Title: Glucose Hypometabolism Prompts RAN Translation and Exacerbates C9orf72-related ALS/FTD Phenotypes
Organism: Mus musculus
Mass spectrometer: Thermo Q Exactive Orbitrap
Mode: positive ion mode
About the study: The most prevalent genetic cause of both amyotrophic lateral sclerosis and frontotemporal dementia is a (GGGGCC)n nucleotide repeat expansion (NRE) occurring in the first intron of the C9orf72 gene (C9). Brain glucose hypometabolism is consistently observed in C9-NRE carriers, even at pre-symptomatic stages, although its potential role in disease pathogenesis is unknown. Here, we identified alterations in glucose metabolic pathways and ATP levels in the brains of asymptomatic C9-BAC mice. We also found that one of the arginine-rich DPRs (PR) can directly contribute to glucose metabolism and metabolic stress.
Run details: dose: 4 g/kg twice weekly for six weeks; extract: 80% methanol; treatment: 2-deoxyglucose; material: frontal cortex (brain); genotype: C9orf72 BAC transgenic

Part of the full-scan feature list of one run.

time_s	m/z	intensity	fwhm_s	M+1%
650	252.107	3.9e5	14	-
650	263.111	3.4e5	8	-
650	711.067	1.7e5	8	-
650	115.086	1.2e5	56	-
650	179.129	1.2e5	7	-
650	360.149	1.1e5	14	-
650	150.013	1.0e5	8	-
650	370.171	1.0e5	7	-
650	210.112	8.7e4	29	-
650	717.059	7.7e4	7	-
650	709.070	7.5e4	6	-
650	316.149	7.3e4	10	-
650	481.250	6.3e4	6	-
650	214.058	6.3e4	6	-
650	122.060	4.3e4	16	-
650	219.097	3.6e4	12	-
651	504.023	2.0e5	8	-
651	715.061	1.5e5	6	-
651	713.065	1.5e5	8	-
651	163.053	1.4e5	28	-
651	194.048	1.4e5	11	-
651	155.053	1.4e5	14	-
651	198.010	1.2e5	12	-
651	174.127	1.0e5	33	-
651	563.124	9.3e4	10	-
651	141.066	8.8e4	36	-
651	360.197	8.0e4	14	-
651	180.113	7.6e4	7	-
651	213.094	7.4e4	13	-
651	139.086	6.0e4	36	-
651	138.066	5.8e4	11	-
651	161.092	5.8e4	13	-
651	216.086	4.7e4	6	-
652	320.090	4.7e5	11	15
652	292.648	2.7e5	14	-
652	137.071	2.3e5	11	-
652	424.194	1.9e5	8	-
652	239.138	1.1e5	22	-
652	392.033	8.0e4	5	-
652	204.086	6.9e4	24	-
652	356.155	6.6e4	10	-
652	332.192	5.7e4	12	-
652	274.150	5.5e4	12	-
652	150.055	5.4e4	17	-
652	215.113	5.3e4	8	-
653	301.161	1.8e5	11	-
653	320.203	1.4e5	23	-
653	135.047	1.4e5	11	-
653	205.118	1.2e5	8	-
653	303.177	1.1e5	8	-
653	97.027	9.5e4	6	-
653	316.172	9.3e4	10	-
653	432.153	7.8e4	7	-
653	228.195	7.0e4	18	-
653	530.020	5.2e4	6	-
655	588.191	1.0e5	11	-
655	160.060	9.8e4	10	-
655	259.113	8.4e4	20	-
655	451.047	7.9e4	6	-
655	94.052	6.4e4	57	-
656	263.049	3.5e5	12	-
656	340.027	2.8e5	24	10
656	184.086	2.7e5	16	-
656	452.042	2.1e5	12	-
656	98.984	1.3e5	4	-
656	325.105	1.3e5	10	-
656	318.201	8.7e4	10	-
656	184.108	7.8e4	8	-
656	374.066	7.5e4	11	-
656	155.117	7.1e4	20	-
656	534.143	5.8e4	5	-
657	395.160	3.0e5	13	-
657	878.196	1.2e5	10	-
657	399.129	8.1e4	8	-
657	143.081	7.8e4	22	-
657	156.138	6.9e4	25	-
657	82.048	6.5e4	8	-
657	172.097	3.4e4	10	-
658	124.999	3.4e5	10	-
658	194.117	2.3e5	431	-
658	98.984	1.5e5	7	-
658	97.028	1.5e5	8	-
658	541.146	9.7e4	12	-
658	137.058	3.7e4	8	-
659	420.101	3.9e5	14	10
659	218.113	3.4e5	16	-
659	166.026	2.7e5	12	-
659	717.113	1.9e5	11	-
659	87.016	1.6e5	14	-
659	202.122	1.4e5	468	-
659	140.010	1.3e5	11	-
659	553.117	1.3e5	10	-
659	137.065	1.1e5	19	-
659	77.235	7.2e4	7	-
659	89.059	6.8e4	34	-
659	207.159	6.0e4	39	-
659	77.235	3.5e4	10	-
661	348.047	4.8e5	14	-
661	427.104	1.4e5	10	-
661	262.036	7.4e4	8	-
661	635.137	6.0e4	7	-
661	396.163	6.0e4	10	-
661	144.102	5.5e4	10	-
662	76.076	2.4e5	30	-
662	84.064	1.8e5	60	-
662	184.055	1.8e5	10	-
662	270.063	1.2e5	11	-
662	386.025	7.6e4	13	-
663	206.055	5.1e5	17	-
663	233.126	1.3e5	8	-
663	339.107	7.8e4	8	-
663	184.040	7.3e4	10	-
663	184.006	5.7e4	10	-
664	215.102	3.5e5	11	-
664	684.253	1.6e5	14	38
664	308.145	1.4e5	16	-
664	190.107	1.3e5	38	-
664	173.128	5.8e4	19	-
664	131.117	5.1e4	7	-
665	175.082	3.2e5	13	-
665	522.202	2.7e5	20	26
665	219.097	2.7e5	12	-
665	156.042	2.1e5	14	-
665	677.134	1.2e5	8	18
665	389.344	1.0e5	41	-
665	184.048	6.1e4	5	-
665	289.078	5.2e4	13	-
665	425.043	5.1e4	7	-
665	147.070	4.4e4	7	-
665	180.104	3.0e4	13	-
667	336.139	2.0e5	12	-
667	116.107	1.4e5	65	-
667	513.137	1.2e5	15	-
667	366.143	1.2e5	10	-
667	275.170	9.8e4	12	-
667	198.076	9.3e4	14	-
667	128.081	5.3e4	13	-
667	127.050	5.0e4	7	-
667	150.057	3.2e4	11	-
668	273.155	1.1e5	12	-
668	141.065	7.9e4	14	-
668	186.185	6.9e4	25	-
668	610.182	5.4e4	14	-
668	387.064	5.3e4	8	-
668	308.645	5.0e4	11	-
669	144.982	5.4e5	10	-
669	74.096	4.6e5	37	-
669	290.079	3.8e5	19	13
669	262.150	2.0e5	17	-
669	76.021	2.0e5	11	-
669	421.149	1.7e5	10	-
669	386.067	8.1e4	10	-
669	536.163	7.9e4	20	-
669	962.232	6.8e4	7	-
669	217.106	5.9e4	6	-
669	76.020	5.5e4	12	-
669	412.112	5.3e4	10	-
669	798.237	5.1e4	6	-
669	375.198	4.7e4	16	-
670	180.086	3.4e5	21	-
670	77.021	2.7e5	14	-
670	162.022	2.7e5	13	-
670	291.064	2.0e5	11	-
670	245.058	1.7e5	12	-
670	142.032	1.2e5	14	-
670	199.180	1.1e5	48	-
670	490.223	9.8e4	7	-
670	638.157	9.4e4	12	56
670	405.197	7.9e4	10	-
670	238.091	7.7e4	12	-
670	400.243	7.6e4	8	-
670	270.099	7.4e4	8	-
670	84.042	5.9e4	8	-
670	161.117	4.9e4	8	-
671	193.143	9.1e4	11	-
671	150.112	7.6e4	13	-
671	251.184	5.3e4	8	-
671	653.121	5.0e4	9	-
671	125.107	4.8e4	18	-
671	187.107	4.2e4	8	-
673	166.086	1.2e5	17	-
673	312.091	8.6e4	11	-
673	922.254	7.5e4	6	-
673	454.147	7.0e4	6	-
673	212.149	4.7e4	7	-
674	637.155	5.3e5	12	-
674	289.161	8.7e4	11	-
674	259.150	7.0e4	8	-
675	175.071	2.6e5	9	-
675	234.144	2.3e5	13	-
675	335.063	1.4e5	9	-
675	168.123	1.3e5	14	-
675	138.074	1.2e5	24	-
675	384.149	1.0e5	8	-
675	247.128	8.7e4	9	-
675	287.176	8.3e4	8	-
675	313.113	8.1e4	12	-
676	247.093	2.9e5	11	-
676	206.151	2.3e5	18	-
676	148.010	1.7e5	9	-
